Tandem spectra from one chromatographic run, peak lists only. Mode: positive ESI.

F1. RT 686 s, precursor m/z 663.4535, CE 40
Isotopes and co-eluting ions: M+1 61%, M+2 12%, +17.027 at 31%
High: 57.0708 327.0770 383.1394 439.2025 495.2625 551.3263 607.3909 | Mid: 251.0468 663.4514 | Low: 81.0706 105.0701 147.1168 304.1247 631.4938

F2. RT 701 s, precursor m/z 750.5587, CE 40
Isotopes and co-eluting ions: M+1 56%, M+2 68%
High: 88.1126 | Mid: 164.0080 | Low: 55.0550 67.0549 69.0706 79.0548 81.0706 93.0704 95.0859 120.9661 707.4978

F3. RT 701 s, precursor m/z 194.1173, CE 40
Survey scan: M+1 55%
High: 135.0439 194.1170 | Mid: 58.0658 107.0493 | Low: 64.9761 67.8964 133.0647 134.0969 149.0592 152.0707 176.1069 176.1423

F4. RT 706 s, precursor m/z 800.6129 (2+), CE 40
High: 184.0729 | Mid: 124.9998 800.6174

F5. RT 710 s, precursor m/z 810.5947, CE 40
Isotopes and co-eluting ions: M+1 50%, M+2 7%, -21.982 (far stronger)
High: 86.0969 146.9814 184.0729 627.5309 751.5226 810.5945 | Mid: 57.0707 67.0550 69.0706 71.0736 81.0704 95.0858 124.9998 605.5484

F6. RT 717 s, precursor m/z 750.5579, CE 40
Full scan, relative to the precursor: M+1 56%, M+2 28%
High: 88.1125 | Low: 164.0083

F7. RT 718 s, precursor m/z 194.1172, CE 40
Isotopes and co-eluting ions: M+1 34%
High: 135.0439 194.1171 | Mid: 58.0660 107.0492 | Low: 133.0638 148.1115 149.0596 152.0701 176.1065 188.1330 192.0115

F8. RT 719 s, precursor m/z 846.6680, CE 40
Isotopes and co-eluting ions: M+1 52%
High: 184.0730 | Mid: 86.0969 124.9998 788.6157 | Low: 60.0816 71.0736 98.9844 705.5813

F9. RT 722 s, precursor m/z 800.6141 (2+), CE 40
High: 184.0730 | Mid: 124.9998 800.6204

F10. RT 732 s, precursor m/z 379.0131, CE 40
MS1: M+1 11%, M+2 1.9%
High: 59.4002 68.9420 73.8053 99.7118 208.9841 336.1559

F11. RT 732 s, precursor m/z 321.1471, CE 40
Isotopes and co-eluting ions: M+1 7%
High: 171.1376 191.1187 201.8824 | Mid: 122.0550

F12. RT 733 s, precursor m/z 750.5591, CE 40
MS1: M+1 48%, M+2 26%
High: 88.1125

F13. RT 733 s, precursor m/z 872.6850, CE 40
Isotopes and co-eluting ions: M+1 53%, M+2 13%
High: 86.0969 184.0730 | Mid: 124.9999 814.6281 | Low: 71.0735 98.9844 104.1072 861.8389

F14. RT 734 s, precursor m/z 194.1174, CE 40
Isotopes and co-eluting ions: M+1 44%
High: 135.0438 194.1169 | Mid: 58.0659 107.0494 | Low: 56.9885 58.0635 133.0645 134.0954 148.1119 149.0596 152.0705 168.8382 176.1069

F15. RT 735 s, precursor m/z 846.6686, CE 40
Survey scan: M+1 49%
High: 184.0729 | Mid: 86.0968 124.9998 | Low: 60.0816 71.0736 98.9845 104.1071 705.5743 788.6126

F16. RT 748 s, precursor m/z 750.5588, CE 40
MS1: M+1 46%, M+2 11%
High: 88.1125

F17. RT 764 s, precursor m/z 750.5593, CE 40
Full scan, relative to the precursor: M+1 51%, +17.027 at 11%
High: 88.1125

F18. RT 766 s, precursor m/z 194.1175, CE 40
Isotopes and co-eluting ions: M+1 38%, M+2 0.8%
High: 135.0437 194.1170 | Mid: 58.0659 107.0493 | Low: 100.1055 105.0700 124.0757 128.8845 133.0643 134.0958 148.1118 149.0587 152.0703 176.1070

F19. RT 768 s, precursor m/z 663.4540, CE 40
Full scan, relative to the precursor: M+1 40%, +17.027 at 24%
High: 57.0707 327.0769 383.1407 439.2012 495.2641 551.3262 607.3894 | Mid: 251.0464 663.4510 | Low: 147.0939 537.1191

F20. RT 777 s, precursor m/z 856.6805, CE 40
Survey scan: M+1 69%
High: 67.0550 79.0549 81.0705 86.0969 93.0702 95.0861 109.1011 119.0852 146.9811 163.1482 197.0807 345.1967 673.5148 797.5062

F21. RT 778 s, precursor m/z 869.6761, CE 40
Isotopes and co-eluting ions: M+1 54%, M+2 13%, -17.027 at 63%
High: 86.0969 113.0398 134.8759 184.0733 360.8120 412.3772

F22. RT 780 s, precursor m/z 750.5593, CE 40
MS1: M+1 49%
High: 88.1125

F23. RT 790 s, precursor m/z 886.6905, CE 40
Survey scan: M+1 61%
High: 86.0967 88.1124 91.0549 119.0854 184.0732 459.9116 | Mid: 81.0702 101.0605 165.0931 205.1793

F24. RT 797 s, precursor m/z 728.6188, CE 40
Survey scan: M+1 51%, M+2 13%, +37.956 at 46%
High: 60.0816 | Low: 55.0549 59.0611 67.0550 69.0707 88.1125 95.0858 102.1281 109.1014 258.9435 337.2713 392.2902

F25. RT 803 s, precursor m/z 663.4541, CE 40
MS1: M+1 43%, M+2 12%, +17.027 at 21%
High: 57.0707 327.0770 383.1396 439.2016 495.2639 551.3271 607.3901 | Mid: 251.0458 663.4526 | Low: 91.0546 105.0701 147.1162 233.0361 307.1094

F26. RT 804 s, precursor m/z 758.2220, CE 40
High: 73.0474 91.0578 149.0446 167.0551 184.0729 225.0424 281.0500 299.0608 359.0273 | Mid: 86.0969 239.0943 344.9755 355.0688 429.0873

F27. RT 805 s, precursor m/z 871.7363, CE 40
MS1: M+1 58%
High: 184.0730 | Mid: 86.0970 124.9999 | Low: 98.9846 104.1074 198.9680 686.6149 813.6741

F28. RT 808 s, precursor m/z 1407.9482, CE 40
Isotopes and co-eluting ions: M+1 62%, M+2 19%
High: 651.5354 | Low: 105.0704 131.0860 266.2365 317.6870 335.0598 543.6920 642.4193 1229.9214 1385.0927

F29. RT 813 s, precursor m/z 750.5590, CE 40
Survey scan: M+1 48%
High: 88.1126

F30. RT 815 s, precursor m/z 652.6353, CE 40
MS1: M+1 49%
High: 59.0612 88.1126

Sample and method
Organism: Mus musculus
MS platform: Thermo Q Exactive Plus Orbitrap
Time: 2 weeks post-surgery
Genotype: Fgf21 floxed control (wild type)
Method: positive ion mode, reversed phase C18
Material: heart
Treatment: transverse aortic constriction
Dataset: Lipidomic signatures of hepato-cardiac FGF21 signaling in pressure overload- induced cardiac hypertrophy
